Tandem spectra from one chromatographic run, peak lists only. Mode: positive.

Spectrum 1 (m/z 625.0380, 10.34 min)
s (above 25% of base peak) | 622.029
m (5-25%) | 540.006 / 623.032
w (below 5%) | 475.994 / 477.989 / 558.017

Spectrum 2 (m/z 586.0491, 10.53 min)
s (above 25% of base peak) | 558.017 / 586.047
m (5-25%) | 455.989 / 475.994 / 559.021
w (below 5%) | 365.103 / 370.822 / 391.982 / 433.984 / 493.994

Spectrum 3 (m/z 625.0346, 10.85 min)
s (above 25% of base peak) | 622.029
m (5-25%) | 540.006 / 623.032
w (below 5%) | 393.971 / 477.990 / 558.017

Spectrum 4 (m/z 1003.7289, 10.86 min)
s (above 25% of base peak) | 307.264 / 308.267 / 1003.736
m (5-25%) | 133.087 / 177.111 / 245.224 / 263.236 / 309.275 / 833.475 / 834.475 / 1000.028 / 1000.371
w (below 5%) | 95.086 / 109.102 / 111.118 / 123.118 / 137.130 / 144.076 / 149.132 / 151.145 / 161.134 / 163.150 / 166.093 / 167.141 / 179.142 / 188.101 / 195.123 / 264.243 / 281.250 / 283.261 / 351.285 / 570.315 / 570.366 / 701.391 / 773.424 / 877.501

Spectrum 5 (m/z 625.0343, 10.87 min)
s (above 25% of base peak) | 622.029
m (5-25%) | 540.006 / 623.032
w (below 5%) | 475.993 / 477.990 / 558.017

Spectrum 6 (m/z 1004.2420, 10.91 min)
s (above 25% of base peak) | 307.262 / 308.268 / 1004.241
m (5-25%) | 133.086 / 166.090 / 177.112 / 188.103 / 195.123 / 245.226 / 263.236 / 309.279 / 833.475 / 834.475
w (below 5%) | 95.086 / 137.132 / 139.145 / 147.119 / 181.163 / 189.161 / 221.136 / 239.150 / 246.231 / 283.268 / 289.252 / 311.290 / 351.286 / 439.345 / 570.368 / 570.869 / 581.361 / 657.368 / 721.990 / 1000.386 / 1000.704 / 1001.029 / 1002.713

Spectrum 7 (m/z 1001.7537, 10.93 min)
s (above 25% of base peak) | 263.236 / 307.264
m (5-25%) | 133.087 / 177.113 / 245.228 / 308.266 / 309.275 / 833.474 / 834.477 / 997.761 / 999.690
w (below 5%) | 89.060 / 111.118 / 135.116 / 155.104 / 161.134 / 165.128 / 166.091 / 175.149 / 179.136 / 179.181 / 210.112 / 239.148 / 246.231 / 264.240 / 281.244 / 283.261 / 310.279 / 481.263 / 570.375 / 751.420 / 839.003 / 877.499 / 998.261 / 999.348 / 1000.038

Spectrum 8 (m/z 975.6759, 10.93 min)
s (above 25% of base peak) | 307.263
m (5-25%) | 133.085 / 245.228 / 263.236 / 264.240 / 308.267 / 309.279 / 729.909 / 751.434 / 789.451 / 883.023 / 972.718 / 973.224 / 973.721 / 975.682
w (below 5%) | 89.061 / 109.104 / 149.133 / 153.129 / 161.132 / 163.148 / 177.114 / 179.180 / 193.158 / 195.123 / 239.145 / 246.233 / 281.249 / 283.171 / 283.264 / 289.254 / 311.302 / 729.412 / 790.455 / 972.014 / 972.127

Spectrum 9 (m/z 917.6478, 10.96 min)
s (above 25% of base peak) | 263.236 / 307.263 / 308.267
m (5-25%) | 123.118 / 133.085 / 151.097 / 177.113 / 245.227 / 264.242 / 309.279 / 663.370 / 915.657 / 917.648
w (below 5%) | 83.088 / 89.060 / 95.086 / 97.101 / 125.133 / 147.114 / 149.135 / 161.133 / 163.146 / 166.092 / 175.096 / 179.142 / 179.179 / 195.123 / 246.232 / 351.285 / 437.239 / 481.344 / 538.299 / 664.367 / 794.482 / 794.984 / 915.971

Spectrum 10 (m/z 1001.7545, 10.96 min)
s (above 25% of base peak) | 263.237 / 307.263
m (5-25%) | 133.086 / 177.113 / 195.122 / 245.225 / 308.266 / 309.277 / 570.369 / 833.468 / 834.483 / 999.695 / 1000.028
w (below 5%) | 89.061 / 144.077 / 149.131 / 166.092 / 175.144 / 188.103 / 193.156 / 232.129 / 246.227 / 254.142 / 264.240 / 283.175 / 283.264 / 289.252 / 333.279 / 351.292 / 570.865 / 641.359 / 751.423 / 838.507 / 877.496 / 999.008 / 999.362

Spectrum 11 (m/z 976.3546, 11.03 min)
s (above 25% of base peak) | 307.263
m (5-25%) | 95.087 / 133.086 / 177.111 / 195.122 / 245.226 / 263.237 / 308.268 / 309.276 / 972.722 / 973.221 / 973.712 / 974.740
w (below 5%) | 89.061 / 109.100 / 123.117 / 149.134 / 161.131 / 163.149 / 179.141 / 239.152 / 264.243 / 281.248 / 283.175 / 525.283 / 569.309 / 611.409 / 729.904 / 752.431 / 789.456 / 833.483 / 839.010 / 882.526 / 883.028 / 883.533 / 974.218

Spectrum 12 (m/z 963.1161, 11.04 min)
s (above 25% of base peak) | 263.237 / 307.263 / 308.265
m (5-25%) | 133.085 / 245.227 / 309.278 / 311.292 / 960.207 / 960.998 / 961.339 / 963.120
w (below 5%) | 89.061 / 95.087 / 97.102 / 109.101 / 111.118 / 151.102 / 163.148 / 165.164 / 177.113 / 193.160 / 264.240 / 281.253 / 283.264 / 289.247 / 310.282 / 503.865 / 707.391 / 707.898 / 729.408 / 772.472 / 860.515 / 861.522 / 959.699 / 960.711 / 961.209

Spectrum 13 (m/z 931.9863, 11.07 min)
s (above 25% of base peak) | 307.262 / 931.987
m (5-25%) | 133.087 / 177.111 / 195.128 / 245.226 / 263.237 / 308.267 / 309.278 / 663.368 / 685.391 / 816.491 / 816.995
w (below 5%) | 81.071 / 89.060 / 97.102 / 111.118 / 123.118 / 147.117 / 149.130 / 165.129 / 167.143 / 175.151 / 179.179 / 239.150 / 246.226 / 281.244 / 283.263 / 311.297 / 321.243 / 601.478 / 663.869 / 794.479 / 817.496 / 929.159 / 929.675

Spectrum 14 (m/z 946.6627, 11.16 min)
s (above 25% of base peak) | 263.236 / 307.264 / 946.660
m (5-25%) | 133.087 / 151.105 / 177.115 / 245.226 / 308.268 / 309.277 / 685.381 / 685.882 / 707.393 / 707.893 / 838.500 / 839.007
w (below 5%) | 89.061 / 95.082 / 111.115 / 123.120 / 137.134 / 144.078 / 147.117 / 161.132 / 165.163 / 175.149 / 195.123 / 210.117 / 239.150 / 264.241 / 525.290 / 619.348 / 663.871 / 686.376 / 750.965 / 787.521 / 839.523

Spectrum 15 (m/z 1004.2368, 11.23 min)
s (above 25% of base peak) | 307.263 / 1004.235
m (5-25%) | 133.089 / 195.124 / 245.226 / 263.235 / 308.266 / 309.278 / 570.869 / 833.474 / 834.475 / 946.986 / 1000.369 / 1000.700 / 1001.036
w (below 5%) | 109.102 / 161.131 / 166.093 / 177.112 / 183.138 / 211.170 / 264.238 / 283.178 / 311.293 / 319.221 / 341.229 / 351.289 / 569.316 / 570.366 / 581.355 / 658.364 / 721.487 / 773.439 / 904.547 / 1000.022 / 1001.747

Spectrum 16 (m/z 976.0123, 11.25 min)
s (above 25% of base peak) | 263.236 / 307.264 / 976.013
m (5-25%) | 89.061 / 109.101 / 133.087 / 195.123 / 245.225 / 264.238 / 308.268 / 309.277 / 751.421 / 883.040 / 972.712 / 973.219 / 973.717 / 974.233
w (below 5%) | 83.086 / 97.101 / 135.117 / 151.147 / 161.133 / 177.112 / 179.179 / 246.232 / 503.366 / 548.350 / 685.388 / 707.384 / 729.400 / 729.915 / 751.914 / 789.441 / 860.534 / 882.532 / 972.641

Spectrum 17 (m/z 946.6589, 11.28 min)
s (above 25% of base peak) | 263.238 / 307.263 / 946.658
m (5-25%) | 89.061 / 133.085 / 177.115 / 179.146 / 245.226 / 264.240 / 308.267 / 309.276 / 685.373 / 685.891 / 707.393 / 838.505 / 839.009
w (below 5%) | 81.071 / 109.100 / 135.118 / 149.134 / 151.109 / 161.134 / 167.142 / 175.149 / 181.159 / 185.153 / 281.242 / 283.174 / 283.265 / 289.256 / 306.214 / 311.294 / 569.321 / 663.364 / 707.897 / 839.507

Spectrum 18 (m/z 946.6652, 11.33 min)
s (above 25% of base peak) | 263.235 / 307.263 / 946.661
m (5-25%) | 133.085 / 177.116 / 179.144 / 179.181 / 245.227 / 283.263 / 308.266 / 309.277 / 351.288 / 685.378 / 685.880 / 707.393 / 707.889 / 838.507 / 839.008
w (below 5%) | 97.102 / 109.101 / 123.117 / 151.097 / 151.145 / 163.147 / 189.166 / 195.121 / 207.172 / 264.238 / 281.244 / 321.246 / 561.495 / 597.321 / 619.343 / 663.370 / 686.379 / 708.409

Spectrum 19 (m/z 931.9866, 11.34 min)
s (above 25% of base peak) | 263.236 / 307.263 / 308.266 / 931.982
m (5-25%) | 133.085 / 175.146 / 177.112 / 189.164 / 239.149 / 245.224 / 264.240 / 309.283 / 663.366 / 685.380 / 685.883 / 816.492 / 816.994 / 928.625 / 929.081 / 929.187 / 929.617 / 929.698
w (below 5%) | 89.059 / 107.087 / 121.102 / 135.116 / 137.133 / 161.130 / 163.150 / 166.089 / 195.119 / 281.251 / 481.265 / 525.290 / 585.392 / 832.571

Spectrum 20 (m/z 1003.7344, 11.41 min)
s (above 25% of base peak) | 307.264 / 309.279 / 1003.732
m (5-25%) | 133.087 / 177.112 / 245.227 / 263.236 / 264.239 / 308.268 / 310.282 / 525.283 / 657.370 / 833.469 / 834.475 / 877.497 / 1000.030 / 1000.367 / 1000.701 / 1001.039
w (below 5%) | 95.087 / 109.101 / 137.134 / 144.078 / 149.133 / 195.122 / 283.263 / 311.289 / 570.373 / 570.863 / 587.498 / 721.977 / 862.093 / 919.617 / 926.549 / 1001.372 / 1001.688

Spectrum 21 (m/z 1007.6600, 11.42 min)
s (above 25% of base peak) | 307.263 / 309.279 / 1003.736 / 1004.234 / 1004.740 / 1005.236 / 1005.360 / 1005.707 / 1007.649
m (5-25%) | 89.061 / 133.086 / 245.231 / 263.237 / 308.267 / 310.285 / 581.368 / 721.475 / 1005.022 / 1006.035
w (below 5%) | 109.101 / 123.119 / 149.133 / 151.098 / 165.126 / 166.089 / 195.123 / 281.243 / 311.284 / 333.279 / 613.344 / 721.987 / 861.594 / 862.607 / 928.607 / 956.319 / 1004.350

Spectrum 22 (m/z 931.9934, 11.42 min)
s (above 25% of base peak) | 307.263 / 309.277 / 931.984
m (5-25%) | 89.060 / 123.115 / 133.087 / 175.149 / 177.113 / 239.149 / 245.228 / 263.236 / 264.238 / 308.269 / 310.285 / 321.238 / 569.313 / 601.478 / 663.367 / 663.868 / 685.379 / 685.880 / 686.379 / 816.496 / 817.002 / 817.493 / 928.600 / 928.891 / 929.107 / 929.601 / 929.692 / 930.106 / 930.305
w (below 5%) | 137.130 / 188.102 / 207.173 / 289.253

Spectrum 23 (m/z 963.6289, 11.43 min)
s (above 25% of base peak) | 263.237 / 307.264 / 308.268 / 309.279 / 961.002 / 961.338 / 961.670 / 962.007 / 963.625
m (5-25%) | 133.086 / 135.116 / 177.113 / 195.121 / 245.224 / 264.239 / 310.281 / 311.290 / 569.317 / 729.909 / 860.528 / 861.025 / 959.701 / 960.209 / 960.706 / 961.203
w (below 5%) | 89.060 / 123.117 / 147.115 / 151.097 / 210.112 / 349.183 / 351.290 / 601.473 / 707.387 / 729.405 / 730.410

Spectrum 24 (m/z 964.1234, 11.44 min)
s (above 25% of base peak) | 307.265 / 309.277 / 961.334 / 961.668 / 962.008 / 962.336 / 964.124
m (5-25%) | 89.059 / 95.087 / 133.087 / 193.156 / 245.225 / 263.237 / 308.268 / 310.280 / 311.294 / 861.526 / 861.590 / 960.212 / 960.705 / 961.005 / 961.224
w (below 5%) | 137.133 / 144.075 / 149.129 / 161.131 / 163.151 / 179.143 / 265.256 / 525.289 / 729.915 / 861.018 / 960.606 / 961.529 / 962.150 / 962.255

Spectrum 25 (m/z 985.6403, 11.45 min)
s (above 25% of base peak) | 307.263 / 308.268 / 309.279 / 981.724 / 982.221 / 982.731 / 985.637
m (5-25%) | 89.061 / 95.087 / 111.118 / 133.087 / 144.076 / 177.112 / 245.229 / 263.236 / 281.250 / 310.281 / 349.178 / 751.427 / 773.433 / 905.044 / 983.228 / 983.686 / 984.088
w (below 5%) | 137.132 / 181.159 / 195.121 / 283.257 / 437.234 / 481.258 / 613.348 / 860.519 / 861.028 / 882.524 / 898.095 / 905.555

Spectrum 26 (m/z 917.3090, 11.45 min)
s (above 25% of base peak) | 307.263 / 308.266 / 309.280 / 917.308
m (5-25%) | 95.085 / 121.100 / 133.085 / 177.111 / 245.227 / 263.238 / 264.241 / 310.284 / 597.322 / 641.358 / 663.369 / 663.880 / 794.486
w (below 5%) | 125.134 / 149.135 / 163.148 / 175.149 / 179.143 / 221.142 / 239.146 / 305.246 / 327.201 / 481.349 / 575.315 / 585.401 / 664.366 / 728.440 / 794.987 / 795.478 / 795.992 / 914.626 / 915.655

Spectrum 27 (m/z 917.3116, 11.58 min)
s (above 25% of base peak) | 307.264 / 308.268 / 917.318
m (5-25%) | 89.061 / 121.103 / 133.087 / 177.114 / 245.225 / 263.235 / 309.279 / 310.279 / 481.352 / 641.350 / 663.370 / 663.864 / 664.373 / 794.488 / 794.993 / 915.641
w (below 5%) | 97.101 / 109.101 / 137.135 / 189.165 / 195.128 / 281.247 / 393.213 / 453.327 / 481.262 / 575.314 / 597.330 / 601.481 / 641.855 / 795.489 / 817.894 / 831.560 / 832.047

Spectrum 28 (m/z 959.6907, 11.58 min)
s (above 25% of base peak) | 263.237 / 307.262 / 308.265
m (5-25%) | 89.061 / 109.101 / 133.085 / 177.113 / 195.123 / 245.226 / 307.212 / 309.279 / 311.295 / 601.488 / 707.397 / 707.894 / 729.397 / 729.910 / 860.525 / 861.027 / 861.528 / 875.577 / 876.058 / 876.567 / 955.663 / 956.004 / 956.335 / 956.664 / 957.006 / 957.346 / 957.652
w (below 5%) | 123.117 / 147.115 / 175.149 / 283.176 / 351.295 / 861.927

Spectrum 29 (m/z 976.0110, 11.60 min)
s (above 25% of base peak) | 307.264 / 973.217 / 976.013
m (5-25%) | 89.060 / 95.088 / 133.086 / 166.090 / 177.112 / 245.226 / 246.231 / 263.238 / 308.264 / 309.278 / 601.480 / 685.883 / 729.407 / 751.424 / 882.529 / 883.036 / 972.712 / 973.714 / 974.222
w (below 5%) | 123.115 / 149.129 / 163.149 / 175.146 / 239.149 / 281.249 / 337.307 / 663.859 / 729.912 / 751.927 / 789.439 / 816.497 / 838.513 / 861.010

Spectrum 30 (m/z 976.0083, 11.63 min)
s (above 25% of base peak) | 263.236 / 307.264 / 973.219 / 976.007
m (5-25%) | 123.120 / 133.087 / 245.228 / 264.242 / 281.250 / 308.268 / 729.399 / 729.915 / 751.423 / 882.524 / 883.041 / 972.720 / 973.719 / 974.230
w (below 5%) | 109.101 / 137.131 / 147.119 / 151.097 / 165.129 / 166.088 / 175.149 / 177.114 / 189.167 / 309.264 / 335.302 / 601.484 / 730.409 / 876.597 / 883.532

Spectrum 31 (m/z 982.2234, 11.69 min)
s (above 25% of base peak) | 263.237 / 307.264 / 308.267 / 982.226
m (5-25%) | 95.086 / 109.099 / 133.088 / 137.131 / 188.103 / 245.225 / 281.250 / 309.274 / 657.378 / 789.446 / 790.444 / 833.481 / 978.671 / 979.024 / 979.350 / 979.691 / 980.355 / 980.674
w (below 5%) | 97.100 / 121.100 / 123.114 / 153.131 / 175.149 / 221.140 / 264.235 / 311.302 / 569.311 / 613.336 / 699.966 / 839.579 / 883.048 / 978.350

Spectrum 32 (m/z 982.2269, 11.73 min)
s (above 25% of base peak) | 307.264 / 982.222
m (5-25%) | 97.101 / 133.087 / 177.110 / 195.119 / 245.226 / 263.236 / 284.195 / 308.266 / 309.281 / 789.441 / 790.447 / 833.485 / 839.500 / 978.657 / 979.008 / 979.348 / 979.683 / 980.024 / 980.344 / 980.669
w (below 5%) | 89.059 / 144.076 / 149.134 / 210.108 / 221.138 / 221.193 / 351.287 / 525.295 / 548.350 / 559.853 / 839.023 / 860.514 / 978.325 / 980.152

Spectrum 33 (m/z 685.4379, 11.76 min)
s (above 25% of base peak) | 685.436
w (below 5%) | 685.352

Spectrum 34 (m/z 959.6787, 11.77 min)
s (above 25% of base peak) | 263.236 / 307.263
m (5-25%) | 81.070 / 89.061 / 95.087 / 133.085 / 133.105 / 211.169 / 245.226 / 246.230 / 264.243 / 283.260 / 308.265 / 309.273 / 311.294 / 321.238 / 707.390 / 707.902 / 708.900 / 729.398 / 729.906 / 730.408 / 860.526 / 861.029 / 861.521 / 955.662 / 956.005 / 956.332 / 956.665 / 957.009 / 957.342
w (below 5%) | 109.102 / 121.101 / 685.379 / 772.471 / 862.243

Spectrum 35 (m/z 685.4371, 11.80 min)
s (above 25% of base peak) | 685.437
w (below 5%) | 307.257

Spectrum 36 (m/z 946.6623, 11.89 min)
s (above 25% of base peak) | 307.262 / 946.662
m (5-25%) | 95.084 / 109.104 / 123.117 / 133.088 / 144.077 / 177.114 / 245.227 / 263.237 / 281.251 / 308.265 / 321.243 / 663.358 / 685.382 / 707.395 / 707.895 / 838.513 / 839.015 / 942.677
w (below 5%) | 151.098 / 309.271 / 311.292 / 351.288 / 559.343 / 601.482 / 619.339 / 686.890 / 839.497

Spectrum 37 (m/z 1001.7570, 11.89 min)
s (above 25% of base peak) | 307.262
m (5-25%) | 133.085 / 149.130 / 161.134 / 166.089 / 179.143 / 239.148 / 245.226 / 263.237 / 308.269 / 309.276 / 570.367 / 570.857 / 833.483 / 877.501 / 997.736 / 998.255 / 998.771 / 999.022 / 999.696 / 1000.030
w (below 5%) | 95.087 / 163.151 / 175.149 / 177.110 / 188.105 / 246.228 / 264.240 / 281.249 / 525.285 / 745.418 / 834.476 / 860.532 / 861.597 / 999.345

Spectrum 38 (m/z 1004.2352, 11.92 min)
s (above 25% of base peak) | 307.262 / 1004.236
m (5-25%) | 133.089 / 245.225 / 263.237 / 308.268 / 309.277 / 570.364 / 751.415 / 833.471 / 834.477 / 1000.371 / 1000.686 / 1001.038 / 1001.357
w (below 5%) | 89.060 / 97.102 / 144.077 / 151.111 / 153.128 / 161.132 / 163.150 / 166.091 / 188.101 / 264.243 / 283.266 / 581.344 / 701.390 / 721.960 / 861.591 / 862.108 / 877.505 / 927.059 / 1000.030 / 1001.699 / 1002.708

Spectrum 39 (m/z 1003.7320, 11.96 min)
s (above 25% of base peak) | 307.262 / 1003.731
m (5-25%) | 89.059 / 133.092 / 188.102 / 245.227 / 263.237 / 264.240 / 308.267 / 309.276 / 570.365 / 833.467 / 834.476 / 999.696 / 1000.030 / 1000.366 / 1000.700 / 1001.035 / 1001.368 / 1001.701
w (below 5%) | 109.101 / 180.150 / 210.115 / 246.232 / 341.224 / 581.361 / 581.860 / 701.390 / 721.479 / 721.992 / 773.440 / 861.611 / 877.501 / 927.065 / 1001.148

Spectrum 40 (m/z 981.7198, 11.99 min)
s (above 25% of base peak) | 307.264 / 981.720
m (5-25%) | 177.110 / 245.224 / 263.238 / 264.238 / 308.270 / 309.278 / 559.351 / 789.449 / 978.671 / 978.999 / 979.357 / 979.691
w (below 5%) | 89.058 / 95.088 / 111.118 / 123.116 / 133.084 / 149.131 / 151.148 / 161.132 / 163.149 / 281.247 / 337.316 / 525.284 / 559.847 / 790.456 / 833.470 / 839.589 / 860.533 / 861.524 / 977.682 / 980.015

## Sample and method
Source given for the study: food metagenome
Instrument: maXis
This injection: method: C18 reverse phase, positive ESI, maXis Impact HD; extract: ethanol-water; material: beverage
Data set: GFOP - Food - Plate1-26;28
